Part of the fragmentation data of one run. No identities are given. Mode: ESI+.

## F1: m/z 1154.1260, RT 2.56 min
943.9905 100 / 944.9925 29 / 946.0055 17 / 943.8866 14 / 483.8564 11 / 586.0533 11
441.1227 10 / 352.0279 10 / 508.9558 9 / 762.6761 9 / 233.1343 8 / 561.0420 7
563.2010 7 / 577.0771 6 / 899.9850 6 / 646.2782 6 / 750.5562 6 / 964.0710 5

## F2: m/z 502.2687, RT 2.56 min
387.2006 100 / 265.1147 50 / 388.2007 44 / 116.0747 40 / 415.2213 40 / 80.9487 40
263.1469 35 / 291.0875 32 / 222.1266 30 / 291.0114 28 / 291.1799 25 / 360.2015 24
474.2210 23 / 330.9325 22 / 293.0464 21 / 316.2034 20 / 173.9579 18 / 473.1324 18

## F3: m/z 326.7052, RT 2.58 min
244.1315 100 / 213.1631 78 / 185.1667 69 / 245.1330 54 / 227.1023 37 / 267.0774 35
169.1350 29 / 181.0940 21 / 211.1441 20 / 86.0981 19 / 147.0866 19 / 186.1606 18
228.0999 18 / 321.1053 17 / 185.1414 17 / 203.0867 17 / 95.0840 16 / 197.1275 16

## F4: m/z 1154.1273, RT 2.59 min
944.0016 100 / 944.9974 24 / 946.0156 21 / 943.8789 10 / 565.2417 9 / 622.5596 9
490.2523 8 / 412.1641 8 / 719.3368 7 / 466.2087 7 / 526.1791 7 / 1113.7852 7
1132.8120 7 / 862.5620 6 / 1132.9542 6 / 461.1754 6 / 552.5185 6 / 592.9291 6

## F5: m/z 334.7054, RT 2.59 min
209.1299 100 / 164.1085 89 / 331.1128 34 / 331.1476 34 / 312.1969 33 / 126.0618 31
183.1026 31 / 184.1165 30 / 302.1582 28 / 130.0494 27 / 269.1534 27 / 124.0791 25
187.0684 24 / 124.0346 22 / 147.0774 21 / 303.1238 21 / 331.0674 21 / 102.0541 21

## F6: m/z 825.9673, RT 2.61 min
825.9726 100 / 243.9013 13 / 357.9027 13 / 693.9416 11 / 289.0113 9 / 339.8763 9
245.8920 8 / 299.1580 8 / 337.8918 8 / 581.9318 8 / 263.8909 8 / 204.0695 7
261.9005 7 / 295.9337 7 / 694.9516 7 / 358.0601 7 / 497.0612 7 / 693.9796 7

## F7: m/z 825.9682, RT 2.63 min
825.9647 100 / 581.9286 13 / 449.9218 9 / 378.9030 9 / 328.9893 8 / 229.9222 8
247.9310 8 / 254.9202 8 / 582.9319 8 / 695.9459 7 / 300.1662 7 / 246.8860 7
327.0737 7 / 469.9323 7 / 493.7701 7 / 608.2057 7 / 263.8981 7 / 358.9313 7

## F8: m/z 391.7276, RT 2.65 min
200.1395 100 / 228.1305 31 / 229.1358 29 / 101.0747 28 / 183.1504 28 / 308.2012 25
131.0644 24 / 191.1244 23 / 130.0550 22 / 167.0309 21 / 148.0814 20 / 248.1202 20
184.1166 17 / 149.0227 17 / 212.1462 16 / 266.9171 16 / 183.1131 15 / 231.1040 15

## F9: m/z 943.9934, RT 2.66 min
943.9980 100 / 216.0677 15 / 763.2240 14 / 445.0733 13 / 233.1102 12 / 758.2178 12
807.8358 10 / 821.3029 10 / 578.2268 9 / 585.1526 9 / 633.2729 9 / 732.3558 9
175.0296 9 / 293.1642 9 / 514.1154 9 / 480.4435 8 / 291.3196 8 / 504.9792 7

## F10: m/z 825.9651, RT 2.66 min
825.9689 100 / 693.9493 20 / 581.9229 11 / 471.9108 10 / 327.9294 9 / 743.5277 8
418.9958 8 / 477.0153 7 / 492.2472 6 / 356.2072 6 / 337.9138 6 / 391.9831 6
252.9418 6 / 451.9307 6 / 554.7523 6 / 244.1682 6 / 320.9185 5 / 334.7927 5

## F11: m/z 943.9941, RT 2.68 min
943.9938 100 / 897.5013 20 / 597.2316 19 / 921.9761 17 / 250.1639 16 / 339.9124 15
460.2134 14 / 378.2298 13 / 488.8817 12 / 546.9450 12 / 841.0186 12 / 520.9485 12
465.9699 11 / 304.7870 11 / 696.3665 9 / 902.0465 9 / 626.2234 9 / 789.9950 8

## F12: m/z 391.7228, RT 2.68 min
228.1366 100 / 200.1395 92 / 147.0752 61 / 308.2054 41 / 167.0753 38 / 307.1471 30
325.1839 25 / 195.0255 23 / 195.1119 23 / 232.0955 22 / 131.0611 22 / 291.1376 21
197.1286 20 / 183.1459 20 / 244.1772 19 / 284.8727 18 / 302.0798 18 / 328.1758 17

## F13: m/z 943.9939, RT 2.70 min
943.9941 100 / 677.9750 15 / 424.4707 13 / 716.2449 11 / 377.8829 10 / 587.7241 9
721.1525 8 / 904.9677 8 / 294.9427 8 / 511.2317 8 / 293.1854 7 / 651.2584 7
942.2523 7 / 848.3874 7 / 777.0726 6 / 299.0899 5 / 517.3059 5 / 675.2744 5

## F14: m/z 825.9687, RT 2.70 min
825.9646 100 / 693.9316 21 / 299.9234 16 / 470.9144 9 / 368.0139 9 / 239.0865 9
535.0851 9 / 337.9042 9 / 582.9268 8 / 380.9807 8 / 485.1207 8 / 782.9146 8
317.1832 8 / 461.1812 8 / 355.9101 8 / 272.9378 7 / 191.9592 7 / 275.9115 7

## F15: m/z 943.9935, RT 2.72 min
943.9965 100 / 256.9641 9 / 474.5686 7 / 280.9802 7 / 267.1138 6 / 442.0960 6
499.6066 6 / 698.3560 6 / 278.1451 5 / 459.2018 5 / 531.1434 5 / 834.5994 5
419.2343 5 / 355.1390 5 / 846.9252 5 / 631.2721 4 / 677.9409 4 / 919.8946 4

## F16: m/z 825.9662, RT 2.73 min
825.9653 100 / 357.9021 23 / 449.9123 17 / 581.9100 13 / 337.8766 12 / 329.9420 12
602.9297 12 / 278.9740 11 / 581.9456 10 / 682.7468 10 / 466.2177 10 / 582.9223 10
582.9616 10 / 228.9118 9 / 695.8994 9 / 694.9575 9 / 268.8773 9 / 751.9067 9

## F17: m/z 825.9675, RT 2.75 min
825.9645 100 / 337.8976 18 / 357.9060 17 / 247.8879 12 / 266.8860 12 / 341.8672 11
469.9077 11 / 693.9682 11 / 243.8981 11 / 693.9058 10 / 263.8907 10 / 333.9594 10
449.9055 9 / 245.8947 8 / 557.3407 8 / 776.3644 8 / 265.8694 8 / 583.9246 8

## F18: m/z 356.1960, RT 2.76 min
356.1950 100 / 271.1385 29 / 247.1287 11 / 274.0040 10 / 84.0435 10 / 81.9781 9
245.1224 9 / 164.1095 8 / 354.2903 7 / 243.0465 7 / 272.1195 6 / 86.0941 5

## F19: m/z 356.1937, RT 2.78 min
356.1945 100 / 271.1458 22 / 267.9623 12 / 224.0236 11 / 164.1086 10 / 178.0177 9
319.0944 7 / 147.1124 6 / 313.2064 5 / 140.0641 4 / 270.2014 3

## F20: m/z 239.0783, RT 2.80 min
239.0775 100 / 215.9927 13 / 205.0377 9 / 79.5078 5

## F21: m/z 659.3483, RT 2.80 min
245.1171 100 / 659.3441 53 / 413.2600 34 / 548.2811 25 / 211.1414 24 / 246.1023 23
489.2369 21 / 490.2389 20 / 293.1568 19 / 268.1766 19 / 217.1372 18 / 249.0118 16
325.1880 16 / 441.1857 16 / 183.1514 15 / 283.0577 14 / 415.2187 14 / 416.2426 14

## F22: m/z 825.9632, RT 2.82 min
825.9636 100 / 245.8953 15 / 579.1833 9 / 822.0013 9 / 318.0212 8 / 265.9045 8
337.0449 7 / 357.8916 7 / 714.3570 7 / 274.9144 6 / 263.0911 6 / 407.9019 6
344.9296 6 / 246.3080 5 / 641.7296 5 / 256.9182 5 / 494.3271 5 / 364.1046 5

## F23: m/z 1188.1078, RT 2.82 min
267.1101 100 / 943.9925 40 / 944.9836 23 / 268.1125 18 / 801.3162 6 / 577.3661 5

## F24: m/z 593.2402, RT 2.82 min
593.2433 100 / 245.1369 11 / 348.2725 10 / 235.1136 8 / 187.0616 8 / 230.1223 8
270.1332 7 / 217.1256 7 / 150.0542 7 / 213.0775 7 / 427.2957 6 / 238.1565 6
295.2109 6 / 536.1411 6 / 503.1089 5 / 346.1769 5 / 487.2558 5 / 147.0748 5

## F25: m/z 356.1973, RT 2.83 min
356.1953 100 / 241.8579 19 / 213.0839 19 / 195.0850 14 / 298.1761 14 / 304.0397 12
271.1490 12 / 240.1452 11 / 297.1074 11 / 213.1296 10

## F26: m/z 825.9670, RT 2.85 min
825.9696 100 / 337.9049 15 / 155.0101 13 / 581.9344 13 / 267.1172 10 / 261.9219 9
355.9105 9 / 247.8776 9 / 579.9022 9 / 247.9335 8 / 335.8794 8 / 490.9140 8
317.0574 7 / 212.1099 7 / 166.0222 7 / 273.9319 7 / 298.1311 7 / 379.9253 7

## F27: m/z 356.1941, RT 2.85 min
356.1979 100 / 333.1057 16 / 353.3230 15 / 323.8773 14 / 223.0639 13 / 284.0788 11

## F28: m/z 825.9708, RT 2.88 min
825.9692 100 / 583.9212 21 / 581.9247 13 / 693.9443 10 / 690.9854 10 / 194.9356 9
470.8813 9 / 263.9158 8 / 560.2728 8 / 339.8933 8 / 581.9554 7 / 266.8799 7
355.8979 7 / 245.8992 7 / 272.9309 7 / 314.1342 7 / 543.9533 7 / 244.8833 6

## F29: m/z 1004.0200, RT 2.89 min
943.9927 100 / 945.0068 18 / 547.0201 17 / 323.1718 16 / 931.3096 14 / 276.1074 14
217.1166 14 / 700.1578 13 / 284.1282 13 / 786.0152 13 / 398.8928 12 / 943.8394 12
923.3925 12 / 313.0878 11 / 929.4721 10 / 566.9468 10 / 653.0654 10 / 483.2485 10

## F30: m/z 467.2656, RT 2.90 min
467.2641 100 / 382.2054 42 / 451.3062 21 / 211.1107 17 / 217.0402 15 / 404.8792 15
393.1616 15 / 385.8696 14 / 384.2180 13 / 190.1180 12 / 259.0357 11 / 286.0752 11
241.1246 10 / 270.1381 10 / 297.1735 10 / 383.1967 9 / 409.1119 7 / 268.8441 5

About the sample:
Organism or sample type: Staphylococcus aureus
MS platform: maXis
Clinical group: atopic dermatitis
Material: bacterial isolate extract
Extract: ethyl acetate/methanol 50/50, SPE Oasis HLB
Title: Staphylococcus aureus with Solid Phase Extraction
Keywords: metabolomics, LC-MS
